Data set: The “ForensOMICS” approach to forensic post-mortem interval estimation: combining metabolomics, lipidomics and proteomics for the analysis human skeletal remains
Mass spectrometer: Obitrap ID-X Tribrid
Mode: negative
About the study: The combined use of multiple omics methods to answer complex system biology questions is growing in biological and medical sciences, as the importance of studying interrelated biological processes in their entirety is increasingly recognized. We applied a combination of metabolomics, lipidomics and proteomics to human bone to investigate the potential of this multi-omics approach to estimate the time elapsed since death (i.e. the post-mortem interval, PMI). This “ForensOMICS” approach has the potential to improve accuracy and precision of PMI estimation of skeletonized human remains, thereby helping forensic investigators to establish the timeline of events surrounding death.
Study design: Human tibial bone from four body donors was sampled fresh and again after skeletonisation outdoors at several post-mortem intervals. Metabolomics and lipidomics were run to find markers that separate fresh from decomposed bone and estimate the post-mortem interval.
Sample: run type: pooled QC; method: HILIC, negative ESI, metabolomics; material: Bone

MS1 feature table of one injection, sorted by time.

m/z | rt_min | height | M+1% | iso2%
693.454 | 2.22 | 7.4e4 | - | -
393.261 | 2.22 | 6.1e4 | - | -
539.073 | 2.22 | 5.1e4 | - | -
657.065 | 2.22 | 4.8e4 | - | -
714.473 | 2.22 | 4.5e4 | - | -
447.134 | 2.22 | 4.3e4 | - | -
465.320 | 2.23 | 1.1e5 | 38 | -
396.310 | 2.23 | 5.2e4 | - | -
394.294 | 2.24 | 2.3e5 | 31 | -
395.242 | 2.24 | 8.2e4 | - | -
423.309 | 2.24 | 6.4e4 | - | -
536.336 | 2.24 | 5.7e4 | - | -
358.303 | 2.24 | 5.6e4 | - | -
717.419 | 2.24 | 4.9e4 | - | -
707.390 | 2.24 | 4.5e4 | - | -
375.165 | 2.24 | 6.1e4 | - | -
442.892 | 2.24 | 4.8e4 | - | -
572.045 | 2.24 | 4.8e4 | - | -
555.388 | 2.25 | 9.5e4 | - | -
430.352 | 2.25 | 5.7e4 | - | -
666.982 | 2.25 | 5.7e4 | - | -
468.895 | 2.25 | 5.7e4 | - | -
357.299 | 2.26 | 2.2e5 | - | -
715.003 | 2.26 | 2.1e5 | - | -
894.516 | 2.26 | 1.9e5 | 56 | -
730.998 | 2.26 | 1.9e5 | - | -
426.320 | 2.26 | 1.0e5 | - | -
449.325 | 2.26 | 8.1e4 | - | -
729.513 | 2.26 | 7.8e4 | - | -
753.536 | 2.26 | 7.5e4 | 58 | -
402.299 | 2.26 | 7.0e4 | - | -
727.496 | 2.26 | 7.0e4 | - | -
541.372 | 2.26 | 6.6e4 | - | -
567.388 | 2.26 | 6.5e4 | 45 | -
429.283 | 2.26 | 5.8e4 | - | -
388.284 | 2.26 | 5.6e4 | - | -
450.297 | 2.26 | 4.7e4 | - | -
476.276 | 2.26 | 4.6e4 | - | -
627.143 | 2.27 | 1.5e5 | 46 | 36
559.344 | 2.27 | 1.3e5 | 39 | -
677.458 | 2.27 | 1.1e5 | - | -
521.386 | 2.27 | 8.8e4 | 42 | -
526.312 | 2.27 | 6.8e4 | - | -
536.882 | 2.27 | 5.2e4 | - | -
517.298 | 2.27 | 4.7e4 | - | -
411.310 | 2.28 | 1.1e5 | 31 | -
354.299 | 2.28 | 5.8e4 | - | -
658.499 | 2.28 | 5.1e4 | - | -
641.508 | 2.29 | 1.0e5 | 40 | -
680.439 | 2.29 | 8.3e4 | - | -
455.299 | 2.30 | 6.4e4 | - | -
410.362 | 2.30 | 5.6e4 | - | -
509.333 | 2.30 | 5.2e4 | - | -
400.907 | 2.30 | 5.2e4 | - | -
599.318 | 2.31 | 1.9e5 | 38 | 11
410.326 | 2.31 | 9.8e4 | 41 | -
388.341 | 2.31 | 6.6e4 | - | -
460.306 | 2.32 | 5.8e4 | - | -
569.403 | 2.32 | 5.5e4 | 45 | -
412.121 | 2.32 | 4.5e4 | - | -
495.330 | 2.32 | 4.4e4 | - | -
475.341 | 2.32 | 4.4e4 | - | -
687.128 | 2.33 | 1.3e5 | - | -
471.330 | 2.33 | 9.7e4 | 36 | -
553.315 | 2.33 | 8.3e4 | - | -
437.325 | 2.34 | 1.4e5 | 31 | -
688.129 | 2.34 | 1.0e5 | 67 | 29
443.299 | 2.34 | 9.2e4 | - | -
508.302 | 2.34 | 8.7e4 | - | -
479.336 | 2.34 | 8.0e4 | 28 | -
497.091 | 2.35 | 6.3e4 | 53 | 69
581.403 | 2.36 | 8.4e4 | - | -
369.299 | 2.36 | 7.9e4 | - | -
731.545 | 2.36 | 7.4e4 | - | -
626.368 | 2.36 | 6.7e4 | - | -
435.346 | 2.36 | 5.1e4 | - | -
627.370 | 2.36 | 4.4e4 | - | -
659.505 | 2.37 | 1.8e5 | 51 | 21
773.591 | 2.37 | 1.4e5 | 59 | 29
780.994 | 2.37 | 4.7e4 | - | -
469.315 | 2.38 | 1.6e5 | 31 | -
655.440 | 2.38 | 1.4e5 | 38 | -
353.304 | 2.38 | 9.9e4 | - | -
512.281 | 2.38 | 8.6e4 | 33 | -
395.219 | 2.38 | 8.4e4 | 23 | -
509.383 | 2.38 | 6.9e4 | - | -
477.360 | 2.39 | 1.6e5 | 33 | -
368.315 | 2.39 | 9.5e4 | 22 | -
423.346 | 2.39 | 7.1e4 | - | -
377.141 | 2.39 | 6.3e4 | - | -
726.384 | 2.39 | 5.0e4 | - | -
391.250 | 2.40 | 1.6e5 | 29 | -
523.362 | 2.40 | 1.5e5 | 33 | -
524.297 | 2.40 | 1.4e5 | 32 | -
369.157 | 2.40 | 1.2e5 | - | -
553.125 | 2.40 | 8.9e4 | 51 | -
371.064 | 2.40 | 7.6e4 | - | -
477.127 | 2.40 | 5.9e4 | - | -
554.440 | 2.40 | 5.4e4 | - | -
611.131 | 2.40 | 5.4e4 | 52 | -
684.338 | 2.40 | 4.7e4 | - | -
653.403 | 2.41 | 1.3e5 | 54 | -
681.455 | 2.41 | 1.2e5 | 43 | -
457.315 | 2.41 | 8.7e4 | 24 | -
393.299 | 2.41 | 6.5e4 | - | -
880.264 | 2.41 | 5.3e4 | - | -
724.465 | 2.41 | 5.1e4 | - | -
406.288 | 2.41 | 4.7e4 | - | -
397.330 | 2.41 | 4.4e4 | - | -
666.275 | 2.41 | 4.4e4 | - | -
530.300 | 2.42 | 9.4e4 | - | -
592.290 | 2.42 | 8.5e4 | - | -
718.415 | 2.42 | 7.5e4 | - | -
398.326 | 2.42 | 6.5e4 | - | -
921.700 | 2.42 | 5.0e4 | - | -
1049.003 | 2.42 | 4.5e4 | - | -
744.290 | 2.43 | 1.7e5 | 29 | -
480.307 | 2.43 | 1.2e5 | 27 | -
1035.659 | 2.43 | 8.2e4 | 47 | -
750.124 | 2.43 | 6.6e4 | 52 | 56
769.411 | 2.43 | 4.7e4 | - | -
854.605 | 2.43 | 4.4e4 | - | -
655.418 | 2.44 | 2.2e5 | 42 | 25
801.121 | 2.44 | 7.3e4 | 51 | -
598.287 | 2.44 | 5.0e4 | - | -
557.319 | 2.44 | 4.4e4 | - | -
691.395 | 2.45 | 1.3e5 | 52 | -
812.277 | 2.45 | 1.1e5 | - | -
530.369 | 2.45 | 8.7e4 | 45 | -
660.279 | 2.45 | 5.3e4 | - | -
583.454 | 2.45 | 4.5e4 | - | -
479.372 | 2.46 | 1.6e5 | - | -
416.282 | 2.46 | 1.2e5 | - | -
478.312 | 2.46 | 9.2e4 | - | -
443.347 | 2.46 | 8.0e4 | - | -
666.529 | 2.46 | 7.9e4 | - | -
452.311 | 2.46 | 6.1e4 | - | -
519.388 | 2.46 | 5.7e4 | - | -
433.101 | 2.46 | 5.6e4 | - | -
569.065 | 2.46 | 5.4e4 | - | -
838.292 | 2.46 | 5.1e4 | - | -
535.363 | 2.46 | 4.5e4 | - | -
634.332 | 2.47 | 2.5e5 | 33 | -
453.356 | 2.47 | 1.3e5 | - | -
379.320 | 2.47 | 1.1e5 | - | -
679.474 | 2.47 | 7.7e4 | 50 | -
413.344 | 2.47 | 7.1e4 | - | -
777.538 | 2.47 | 6.1e4 | - | -
451.291 | 2.47 | 5.9e4 | - | -
439.353 | 2.47 | 5.5e4 | - | -
675.387 | 2.47 | 5.5e4 | - | -
631.440 | 2.47 | 5.2e4 | - | -
1061.676 | 2.47 | 5.0e4 | - | -
702.319 | 2.48 | 1.4e5 | 34 | -
770.306 | 2.48 | 8.7e4 | - | -
779.551 | 2.48 | 8.4e4 | 69 | -
424.341 | 2.48 | 7.4e4 | - | -
717.454 | 2.48 | 5.8e4 | - | -
570.450 | 2.48 | 5.4e4 | - | -
388.297 | 2.48 | 5.3e4 | - | -
418.307 | 2.48 | 5.2e4 | - | -
413.301 | 2.48 | 4.3e4 | - | -
451.341 | 2.49 | 2.2e5 | 28 | -
419.255 | 2.49 | 1.5e5 | 25 | -
467.336 | 2.49 | 1.4e5 | - | -
404.291 | 2.49 | 1.3e5 | - | -
684.423 | 2.49 | 1.0e5 | - | -
411.346 | 2.49 | 5.6e4 | - | -
506.324 | 2.49 | 4.6e4 | - | -
469.276 | 2.49 | 4.3e4 | - | -
602.368 | 2.50 | 2.5e5 | 40 | -
412.341 | 2.50 | 2.2e5 | - | -
567.460 | 2.50 | 2.0e5 | 39 | -
425.325 | 2.50 | 1.9e5 | 32 | -
422.326 | 2.50 | 1.7e5 | 16 | -
483.327 | 2.50 | 1.3e5 | - | -
403.156 | 2.50 | 1.3e5 | - | -
439.206 | 2.50 | 1.1e5 | - | -
535.398 | 2.50 | 1.0e5 | - | -
573.450 | 2.50 | 9.6e4 | 40 | -
688.389 | 2.50 | 9.5e4 | 63 | -
402.312 | 2.50 | 9.4e4 | - | -
576.428 | 2.50 | 9.3e4 | - | -
600.374 | 2.50 | 9.3e4 | - | -
441.193 | 2.50 | 7.2e4 | - | -
400.341 | 2.50 | 6.6e4 | - | -
480.375 | 2.50 | 6.6e4 | - | -
538.445 | 2.50 | 6.0e4 | - | -
645.063 | 2.50 | 5.3e4 | - | -
774.485 | 2.50 | 4.9e4 | - | -
875.587 | 2.50 | 4.9e4 | - | -
466.352 | 2.50 | 4.7e4 | - | -
447.346 | 2.50 | 4.4e4 | - | -
679.416 | 2.50 | 4.4e4 | - | -
471.331 | 2.51 | 1.9e5 | - | -
677.551 | 2.51 | 1.0e5 | - | -
592.360 | 2.51 | 8.8e4 | - | -
732.438 | 2.51 | 8.4e4 | - | -
496.435 | 2.51 | 7.9e4 | - | -
363.289 | 2.51 | 7.0e4 | - | -
452.372 | 2.51 | 6.9e4 | - | -
807.558 | 2.51 | 6.5e4 | - | -
783.560 | 2.51 | 6.5e4 | - | -
657.456 | 2.51 | 6.1e4 | - | -
572.342 | 2.51 | 5.8e4 | - | -
455.335 | 2.51 | 5.2e4 | - | -
763.444 | 2.51 | 4.9e4 | - | -
639.409 | 2.51 | 4.7e4 | - | -
637.429 | 2.51 | 4.6e4 | - | -
448.341 | 2.51 | 4.4e4 | - | -
497.346 | 2.52 | 2.0e5 | - | -
407.315 | 2.52 | 1.5e5 | 24 | -
689.445 | 2.52 | 1.4e5 | 39 | -
438.393 | 2.52 | 1.3e5 | 36 | -
470.355 | 2.52 | 9.1e4 | - | -
852.555 | 2.52 | 9.1e4 | - | -
441.279 | 2.52 | 7.0e4 | - | -
916.630 | 2.52 | 6.5e4 | - | -
703.161 | 2.52 | 5.9e4 | - | -
381.274 | 2.52 | 5.7e4 | - | -
868.621 | 2.52 | 4.6e4 | - | -
386.281 | 2.53 | 7.2e4 | - | -
622.466 | 2.53 | 6.5e4 | - | -
361.273 | 2.53 | 5.5e4 | - | -
372.115 | 2.53 | 5.4e4 | - | -
679.531 | 2.53 | 5.4e4 | - | -
668.474 | 2.53 | 4.7e4 | - | -
583.213 | 2.53 | 4.5e4 | - | -
674.607 | 2.54 | 1.6e5 | 59 | -
585.489 | 2.54 | 1.5e5 | 39 | -
507.440 | 2.54 | 1.4e5 | - | -
562.248 | 2.54 | 1.0e5 | - | -
810.579 | 2.54 | 7.9e4 | - | -
372.222 | 2.54 | 7.6e4 | - | -
438.267 | 2.54 | 7.4e4 | - | -
557.455 | 2.54 | 6.5e4 | - | -
633.486 | 2.55 | 2.4e5 | - | -
659.435 | 2.55 | 2.4e5 | 41 | -
701.162 | 2.55 | 1.5e5 | 57 | -
733.559 | 2.55 | 1.2e5 | - | -
618.351 | 2.55 | 9.1e4 | - | -
628.383 | 2.55 | 8.7e4 | - | -
727.495 | 2.55 | 7.9e4 | - | -
781.544 | 2.55 | 7.5e4 | - | -
599.450 | 2.55 | 6.5e4 | - | -
865.600 | 2.55 | 6.5e4 | - | -
807.623 | 2.55 | 6.4e4 | - | -
853.560 | 2.55 | 6.0e4 | - | -
643.374 | 2.55 | 5.4e4 | - | -
620.452 | 2.55 | 5.1e4 | - | -
409.255 | 2.55 | 4.8e4 | - | -
355.320 | 2.55 | 4.8e4 | - | -
738.482 | 2.55 | 4.5e4 | - | -
406.344 | 2.56 | 1.9e5 | - | -
697.486 | 2.56 | 1.6e5 | - | -
397.234 | 2.56 | 1.4e5 | - | -
381.299 | 2.56 | 1.3e5 | 31 | -
423.309 | 2.56 | 1.3e5 | - | -
700.622 | 2.56 | 1.2e5 | 69 | -
583.471 | 2.56 | 1.1e5 | - | -
553.034 | 2.56 | 1.0e5 | 55 | -
422.111 | 2.56 | 8.0e4 | - | -
552.348 | 2.56 | 8.0e4 | - | -
686.427 | 2.56 | 7.6e4 | - | -
469.127 | 2.56 | 6.5e4 | - | -
417.284 | 2.56 | 6.5e4 | - | -
751.496 | 2.56 | 6.4e4 | - | -
433.363 | 2.56 | 5.8e4 | - | -
481.388 | 2.56 | 5.2e4 | - | -
440.284 | 2.56 | 4.9e4 | - | -
409.290 | 2.56 | 4.9e4 | - | -
559.306 | 2.56 | 4.8e4 | - | -
668.543 | 2.56 | 4.6e4 | - | -
514.297 | 2.57 | 2.0e5 | 29 | -
387.285 | 2.57 | 1.5e5 | - | -
651.445 | 2.57 | 1.0e5 | - | -
505.424 | 2.57 | 7.8e4 | - | -
576.497 | 2.57 | 7.2e4 | - | -
537.377 | 2.57 | 5.3e4 | - | -
365.224 | 2.57 | 5.2e4 | - | -
617.475 | 2.57 | 5.0e4 | - | -
392.279 | 2.57 | 4.8e4 | - | -
353.304 | 2.57 | 4.7e4 | - | -
571.336 | 2.57 | 4.4e4 | - | -
413.325 | 2.58 | 2.3e5 | 32 | -
587.429 | 2.58 | 8.7e4 | - | -
494.150 | 2.58 | 7.7e4 | - | -
836.593 | 2.58 | 6.9e4 | - | -
825.570 | 2.58 | 6.5e4 | - | -
748.646 | 2.58 | 6.3e4 | - | -
626.290 | 2.58 | 5.9e4 | - | -
484.360 | 2.58 | 5.6e4 | - | -
625.393 | 2.58 | 5.1e4 | - | -
558.304 | 2.58 | 4.9e4 | - | -
646.468 | 2.58 | 4.6e4 | - | -
528.290 | 2.58 | 4.4e4 | - | -
622.416 | 2.58 | 4.4e4 | - | -
617.352 | 2.59 | 1.9e5 | - | -
809.575 | 2.59 | 1.3e5 | - | -
465.356 | 2.59 | 1.2e5 | - | -
503.182 | 2.59 | 8.7e4 | - | -
409.342 | 2.59 | 7.9e4 | - | -
468.339 | 2.59 | 7.3e4 | - | -
597.502 | 2.59 | 6.9e4 | - | -
863.586 | 2.59 | 6.9e4 | - | -
693.538 | 2.59 | 6.7e4 | - | -
755.529 | 2.59 | 5.9e4 | - | -
498.305 | 2.59 | 5.2e4 | - | -
597.398 | 2.59 | 5.0e4 | - | -
742.475 | 2.59 | 4.7e4 | - | -
601.375 | 2.59 | 4.6e4 | - | -
752.499 | 2.59 | 4.6e4 | - | -
447.310 | 2.59 | 4.5e4 | - | -
624.391 | 2.59 | 4.5e4 | - | -
630.473 | 2.59 | 4.4e4 | - | -
437.266 | 2.59 | 4.3e4 | - | -
569.334 | 2.60 | 2.5e5 | - | -
650.607 | 2.60 | 2.3e5 | 46 | -
384.933 | 2.60 | 2.3e5 | - | -
683.544 | 2.60 | 2.1e5 | 56 | -
414.357 | 2.60 | 2.1e5 | 38 | -
683.470 | 2.60 | 1.8e5 | 34 | -
623.450 | 2.60 | 1.4e5 | 41 | -
368.279 | 2.60 | 1.4e5 | - | -
451.309 | 2.60 | 1.3e5 | - | -
639.500 | 2.60 | 1.3e5 | - | -
420.321 | 2.60 | 1.2e5 | - | -
365.304 | 2.60 | 1.1e5 | - | -
550.349 | 2.60 | 1.1e5 | - | -
492.277 | 2.60 | 9.8e4 | - | -
397.330 | 2.60 | 9.8e4 | - | -
867.617 | 2.60 | 9.1e4 | - | -
589.266 | 2.60 | 8.6e4 | - | -
415.206 | 2.60 | 8.1e4 | - | -
851.585 | 2.60 | 7.2e4 | - | -
382.330 | 2.60 | 7.1e4 | - | -
694.428 | 2.60 | 7.0e4 | - | -
623.414 | 2.60 | 6.8e4 | - | -
778.545 | 2.60 | 6.7e4 | - | -
698.489 | 2.60 | 6.5e4 | - | -
850.575 | 2.60 | 5.9e4 | - | -
495.364 | 2.60 | 5.9e4 | - | -
477.303 | 2.60 | 5.5e4 | - | -
753.512 | 2.60 | 5.3e4 | - | -
431.314 | 2.60 | 5.3e4 | - | -
653.553 | 2.60 | 5.2e4 | - | -
443.336 | 2.60 | 4.6e4 | - | -
477.175 | 2.60 | 4.5e4 | - | -
393.211 | 2.60 | 4.5e4 | - | -
545.164 | 2.60 | 4.5e4 | - | -
367.320 | 2.60 | 4.5e4 | - | -
835.591 | 2.61 | 1.3e5 | - | -
761.147 | 2.61 | 9.8e4 | 71 | 67
458.877 | 2.61 | 8.5e4 | - | -
411.268 | 2.61 | 7.5e4 | - | -
1115.034 | 2.61 | 7.3e4 | - | -
536.197 | 2.61 | 7.1e4 | - | -
507.329 | 2.61 | 6.9e4 | - | -
723.502 | 2.61 | 6.8e4 | 66 | -
823.553 | 2.61 | 6.4e4 | - | -
476.157 | 2.61 | 5.2e4 | - | -
427.162 | 2.61 | 4.8e4 | - | -
423.365 | 2.61 | 4.4e4 | - | -
677.459 | 2.62 | 8.1e4 | - | -
524.368 | 2.62 | 4.6e4 | - | -
725.482 | 2.63 | 2.5e5 | 50 | -
588.264 | 2.63 | 2.2e5 | - | -
452.921 | 2.63 | 2.2e5 | - | -
355.284 | 2.63 | 1.7e5 | - | -
405.302 | 2.63 | 1.7e5 | - | -
381.335 | 2.63 | 1.6e5 | - | -
504.269 | 2.63 | 1.5e5 | - | -
773.485 | 2.63 | 1.5e5 | 43 | -
624.482 | 2.63 | 1.4e5 | - | -
660.398 | 2.63 | 1.4e5 | 47 | -
512.402 | 2.63 | 1.3e5 | - | -
625.465 | 2.63 | 1.3e5 | 42 | -
398.130 | 2.63 | 1.2e5 | 42 | 31
735.502 | 2.63 | 1.2e5 | 35 | -
397.087 | 2.63 | 1.1e5 | - | -
707.471 | 2.63 | 1.0e5 | - | -
482.331 | 2.63 | 1.0e5 | - | -
594.337 | 2.63 | 9.9e4 | - | -
474.156 | 2.63 | 9.7e4 | - | -
477.156 | 2.63 | 9.0e4 | - | -
505.334 | 2.63 | 8.9e4 | - | -
721.486 | 2.63 | 8.6e4 | 51 | -
893.632 | 2.63 | 8.3e4 | 63 | -
377.162 | 2.63 | 7.5e4 | - | -
475.155 | 2.63 | 6.4e4 | - | -
366.086 | 2.63 | 6.3e4 | - | -
375.255 | 2.63 | 6.2e4 | - | -
631.455 | 2.63 | 6.2e4 | - | -
369.299 | 2.63 | 6.0e4 | - | -
681.138 | 2.63 | 5.9e4 | - | -
695.433 | 2.63 | 5.6e4 | - | -
572.256 | 2.63 | 5.2e4 | - | -
364.242 | 2.63 | 5.1e4 | - | -
637.430 | 2.63 | 4.8e4 | - | -
675.442 | 2.63 | 4.7e4 | - | -
